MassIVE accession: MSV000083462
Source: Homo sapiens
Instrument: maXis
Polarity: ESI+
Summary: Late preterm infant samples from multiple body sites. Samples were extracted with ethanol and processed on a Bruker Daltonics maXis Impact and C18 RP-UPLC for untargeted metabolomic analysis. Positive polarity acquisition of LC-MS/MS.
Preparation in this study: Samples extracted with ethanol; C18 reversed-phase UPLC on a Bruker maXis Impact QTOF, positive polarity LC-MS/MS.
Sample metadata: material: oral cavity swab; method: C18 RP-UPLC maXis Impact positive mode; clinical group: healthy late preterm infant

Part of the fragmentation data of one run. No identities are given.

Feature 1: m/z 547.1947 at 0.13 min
strong (>30%): 337.104
medium (5-30%): 233.079 338.107
weak (<5%): 234.080 339.109

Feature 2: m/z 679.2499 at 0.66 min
strong (>30%): 337.104 365.135
medium (5-30%): 338.108 366.138
weak (<5%): 243.097 339.113 365.070 367.142

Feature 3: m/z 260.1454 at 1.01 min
strong (>30%): 171.085 180.090 217.074
medium (5-30%): 105.035 107.086 118.046 125.096 127.049 143.106 144.064 162.081 191.058 199.062 215.025 235.084
weak (<5%): 135.058 159.032 172.083 173.049 173.084 181.054 200.068

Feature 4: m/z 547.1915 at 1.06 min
strong (>30%): 337.104
medium (5-30%): 233.078 338.106 407.054
weak (<5%): 339.110 408.059

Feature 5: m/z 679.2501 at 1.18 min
strong (>30%): 337.104 365.135
medium (5-30%): 338.108 366.138
weak (<5%): 243.097 365.056 367.146

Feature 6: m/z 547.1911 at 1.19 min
strong (>30%): 337.103
medium (5-30%): 233.078 338.108
weak (<5%): 234.082 267.053 339.113 407.058

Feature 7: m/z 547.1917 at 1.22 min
strong (>30%): 337.104
medium (5-30%): 233.078 338.106
weak (<5%): 234.078 339.109 407.056

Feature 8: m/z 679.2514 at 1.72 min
strong (>30%): 337.103 365.135
medium (5-30%): 338.108 366.137
weak (<5%): 243.097 339.106 367.142 373.077 391.088

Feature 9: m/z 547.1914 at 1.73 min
strong (>30%): 337.103
medium (5-30%): 233.078 338.106
weak (<5%): 234.080 337.008 339.110 407.057

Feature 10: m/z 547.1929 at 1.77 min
strong (>30%): 337.103
medium (5-30%): 233.077 338.106
weak (<5%): 234.082 337.037 339.107 407.053

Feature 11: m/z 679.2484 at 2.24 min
strong (>30%): 337.102 365.135
medium (5-30%): 338.105 366.136
weak (<5%): 243.095 339.108 367.136 391.087 485.072

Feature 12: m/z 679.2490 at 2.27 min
strong (>30%): 337.102 365.134
medium (5-30%): 338.106 366.135
weak (<5%): 243.099 367.143 391.082

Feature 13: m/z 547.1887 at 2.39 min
strong (>30%): 337.103
medium (5-30%): 233.076 338.105
weak (<5%): 234.082 339.112 365.128

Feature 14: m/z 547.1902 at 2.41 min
strong (>30%): 337.102
medium (5-30%): 233.076 338.105
weak (<5%): 234.079 285.066 339.108 407.056

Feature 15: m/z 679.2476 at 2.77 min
strong (>30%): 337.102 365.133
medium (5-30%): 338.105 366.136
weak (<5%): 243.100 338.048 339.112 367.140 391.079

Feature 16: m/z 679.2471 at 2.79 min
strong (>30%): 337.101 365.133
medium (5-30%): 338.105 366.138
weak (<5%): 163.077 339.107 365.060 367.138 373.073 485.078

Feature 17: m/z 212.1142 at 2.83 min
strong (>30%): 105.032 149.058
medium (5-30%): 77.039 84.961 95.048 106.036 150.064
weak (<5%): 81.071 135.078 151.038 178.998

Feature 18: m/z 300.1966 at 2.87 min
strong (>30%): 99.045 115.039 123.115 143.093 145.048 159.065 202.104 216.121 245.148
medium (5-30%): 81.070 84.081 85.063 102.090 105.031 126.054 144.065 156.098 162.076 169.096 203.106 217.125 227.135

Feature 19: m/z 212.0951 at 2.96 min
strong (>30%): 105.033 149.058
medium (5-30%): 77.039 95.047 106.037 150.062 195.090
weak (<5%): 91.054 123.042 135.081 167.070

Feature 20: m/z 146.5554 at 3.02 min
strong (>30%): 105.033
medium (5-30%): 77.040 95.049
weak (<5%): 143.001

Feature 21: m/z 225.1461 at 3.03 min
strong (>30%): 99.044 121.027
medium (5-30%): 91.056 93.070 95.049 100.050 105.031 107.083 111.042 123.080 145.019 149.097 163.027 165.052

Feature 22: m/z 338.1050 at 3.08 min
strong (>30%): 105.032 338.108
medium (5-30%): 149.054 163.092 179.002 199.064 215.018 217.031 217.071 235.082 267.055

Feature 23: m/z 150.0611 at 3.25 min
strong (>30%): 105.034
medium (5-30%): 77.039 95.049
weak (<5%): 91.052 96.051 106.047

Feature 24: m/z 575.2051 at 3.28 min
strong (>30%): 337.101 365.133 575.203
medium (5-30%): 249.109 261.106 265.137 338.106 366.133
weak (<5%): 181.048 233.076 250.111 251.117 262.111 263.070 263.123 287.061 301.089 337.049 339.103 440.151 495.154 572.319

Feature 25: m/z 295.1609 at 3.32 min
strong (>30%): 139.049
medium (5-30%): 105.036 121.038 137.044 140.050 161.063 163.028 178.999 181.042 183.074 197.012 207.049 215.020 233.063 251.075 271.129 277.096 293.139 295.158
weak (<5%): 89.060 95.060 249.118

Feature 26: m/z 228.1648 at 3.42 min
strong (>30%): 95.085 97.065 105.068 107.084 109.101 121.099 123.078 125.095 133.098 151.109
medium (5-30%): 81.069 85.065 93.068 95.048 105.033 109.064 119.085 131.083 135.079 149.059 149.132 209.153

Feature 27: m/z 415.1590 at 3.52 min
strong (>30%): 227.057 245.066 263.077
medium (5-30%): 209.046 246.070 264.080 281.088 415.156
weak (<5%): 167.068 171.030 173.056 183.030 189.042 190.060 205.083 207.051 217.083 228.058 247.067 265.081 315.082 330.101

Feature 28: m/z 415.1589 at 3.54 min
strong (>30%): 227.056 245.066 263.077
medium (5-30%): 209.046 246.070 264.079 281.087 415.158
weak (<5%): 163.039 171.030 173.053 189.039 207.052 217.081 228.060 247.069 261.042 265.080

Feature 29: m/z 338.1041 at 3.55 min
strong (>30%): 105.034 267.153 338.103
medium (5-30%): 89.059 99.045 215.020 245.069

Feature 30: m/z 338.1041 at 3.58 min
strong (>30%): 105.032 338.103
medium (5-30%): 153.127 215.019 319.184

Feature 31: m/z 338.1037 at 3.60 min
strong (>30%): 107.048 338.102
medium (5-30%): 105.032 197.010 319.182

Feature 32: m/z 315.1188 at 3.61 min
strong (>30%): 105.032 107.048 149.058
medium (5-30%): 133.063 150.062
weak (<5%): 95.048 106.035 108.051 121.063 145.062 147.079 161.094 187.109

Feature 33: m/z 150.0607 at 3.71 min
strong (>30%): 105.034
medium (5-30%): 77.038 95.048 106.037
weak (<5%): 78.042 96.051 150.060

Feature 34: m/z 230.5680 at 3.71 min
strong (>30%): 105.033 149.057 178.998 197.009 215.019
medium (5-30%): 77.038 95.048 106.036 150.061 160.988 163.026 216.022
weak (<5%): 56.968 100.990 116.999 119.000 137.010 145.014 180.002 181.036 198.013 219.013

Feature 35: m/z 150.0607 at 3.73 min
strong (>30%): 95.048 105.034
medium (5-30%): 77.038 106.037
weak (<5%): 78.041 96.051 150.061

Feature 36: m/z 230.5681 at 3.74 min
strong (>30%): 105.032 149.057 178.999 197.009 215.019
medium (5-30%): 77.039 95.048 106.036 150.060 160.989 163.025 216.023
weak (<5%): 100.990 117.002 118.999 137.010 145.015 180.002 181.035 183.999 198.012 219.011

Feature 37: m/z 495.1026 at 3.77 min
strong (>30%): 151.036 215.020 267.050 285.060 303.026
medium (5-30%): 152.041 153.052 160.988 169.047 178.999 181.045 185.078 197.008 249.038 268.054 285.016 286.063 295.077 305.024
weak (<5%): 125.058 154.059 163.026

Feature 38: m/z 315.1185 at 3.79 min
strong (>30%): 105.032 149.058
medium (5-30%): 150.062
weak (<5%): 95.048 106.036 151.038 215.020

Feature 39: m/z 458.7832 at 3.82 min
strong (>30%): 233.075 251.158
medium (5-30%): 89.060 133.084 177.110 215.021 249.140 252.164
weak (<5%): 80.055 102.065 105.033 124.078 146.089 149.059 155.098 233.113 234.080 247.057 247.082 267.050 285.063 285.135

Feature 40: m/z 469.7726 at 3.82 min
strong (>30%): 89.059 133.084 177.108 233.074 261.105
medium (5-30%): 80.054 102.067 105.031 144.076 149.056 197.012 207.053 215.019 221.135 251.076 262.115 263.123 267.123 277.090 285.062 447.225 467.250

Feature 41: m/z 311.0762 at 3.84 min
strong (>30%): 108.043 156.009 156.074
medium (5-30%): 92.049 105.032 149.057 154.059 155.066 157.078 173.056 218.019 245.098 311.076
weak (<5%): 93.053 109.047 110.058 125.057 127.048 141.051 157.012 230.075 246.102

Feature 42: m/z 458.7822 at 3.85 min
strong (>30%): 233.074 249.143
medium (5-30%): 105.032 133.082 149.058 215.019 234.076 251.120 251.158 285.061 385.047
weak (<5%): 163.074 178.999 197.007 247.088 250.147 261.105 267.049 399.073

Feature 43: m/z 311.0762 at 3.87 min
strong (>30%): 108.043 156.009 156.074
medium (5-30%): 92.049 154.059 155.066 157.077 173.055 218.019 245.099 311.076
weak (<5%): 93.054 109.046 110.059 120.054 125.057 127.048 141.051 149.057 157.012 158.006 230.077

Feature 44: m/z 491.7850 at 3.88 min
strong (>30%): 89.058 133.084 215.019 267.050 285.060 303.028
medium (5-30%): 102.066 105.029 124.081 177.111 178.998 191.067 197.011 233.074 262.123 267.149 279.148 281.010 332.072 333.064 385.046 469.738

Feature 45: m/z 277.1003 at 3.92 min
strong (>30%): 277.102
medium (5-30%): 105.032 107.049 133.063 147.078 162.089 215.020
weak (<5%): 109.100 163.022

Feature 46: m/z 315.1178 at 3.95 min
strong (>30%): 105.032 149.057
medium (5-30%): 107.048 150.061
weak (<5%): 106.035 133.063 147.078 151.064

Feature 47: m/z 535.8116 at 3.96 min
strong (>30%): 89.059 133.084 144.075 177.108
medium (5-30%): 102.067 124.078 131.068 155.098 166.088 196.078 197.010 215.020 221.135 233.073 277.092 282.087 285.061 309.181 323.177 325.199 337.098

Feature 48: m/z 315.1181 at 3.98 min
strong (>30%): 105.032 149.057
medium (5-30%): 150.061
weak (<5%): 95.049 106.035 107.047 151.065 215.020

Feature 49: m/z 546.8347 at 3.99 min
strong (>30%): 337.100
medium (5-30%): 133.083 233.074 338.103
weak (<5%): 80.054 89.059 102.065 163.036 177.110 233.109 234.078 339.105

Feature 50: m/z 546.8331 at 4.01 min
strong (>30%): 337.100
medium (5-30%): 233.075 338.103
weak (<5%): 89.059 133.083 163.035 177.110 233.112 234.078 337.030 339.105

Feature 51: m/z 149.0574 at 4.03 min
strong (>30%): 105.033
medium (5-30%): 77.039 95.048 106.036 149.057
weak (<5%): 78.040 96.051 99.003

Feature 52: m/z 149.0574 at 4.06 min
strong (>30%): 95.048 105.034
medium (5-30%): 77.038 106.036 149.057
weak (<5%): 96.050 107.036

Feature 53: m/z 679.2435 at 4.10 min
strong (>30%): 337.100 365.130
medium (5-30%): 338.103 366.133
weak (<5%): 181.046 267.047 339.106 365.000 365.188 367.133 373.069 391.080 392.084 485.066

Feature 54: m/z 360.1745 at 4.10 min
strong (>30%): 105.032 163.072
medium (5-30%): 106.037 164.078 197.009 215.018
weak (<5%): 77.039 149.059 267.045

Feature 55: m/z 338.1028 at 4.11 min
strong (>30%): 105.031 215.017 338.102
medium (5-30%): 149.056 160.988 178.999 197.009 198.008 267.051 285.064 295.202 335.182 336.181

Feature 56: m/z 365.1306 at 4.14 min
strong (>30%): 365.130
medium (5-30%): 105.031 149.054 178.999 197.008 215.018 267.048 285.059 363.217

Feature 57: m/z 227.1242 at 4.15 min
strong (>30%): 105.033 149.057
medium (5-30%): 77.037 79.054 93.070 95.048 95.085 105.070 106.035 107.047 107.082 121.097 135.114 145.098 163.111 178.996 197.009 215.019

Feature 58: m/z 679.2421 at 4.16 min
strong (>30%): 337.099 365.130
medium (5-30%): 338.103 366.132
weak (<5%): 133.084 177.110 233.071 243.096 285.058 335.179 337.197 339.108 363.171 365.186 366.203 367.138 367.202 391.080 392.083 467.055 485.067

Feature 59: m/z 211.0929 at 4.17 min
strong (>30%): 105.032 149.057
medium (5-30%): 95.048
weak (<5%): 77.036 93.069 105.068 106.035 107.085 150.062

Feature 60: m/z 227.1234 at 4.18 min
strong (>30%): 105.033 149.057
medium (5-30%): 93.070 95.086 106.035 119.045 119.083 150.061 197.010 215.019
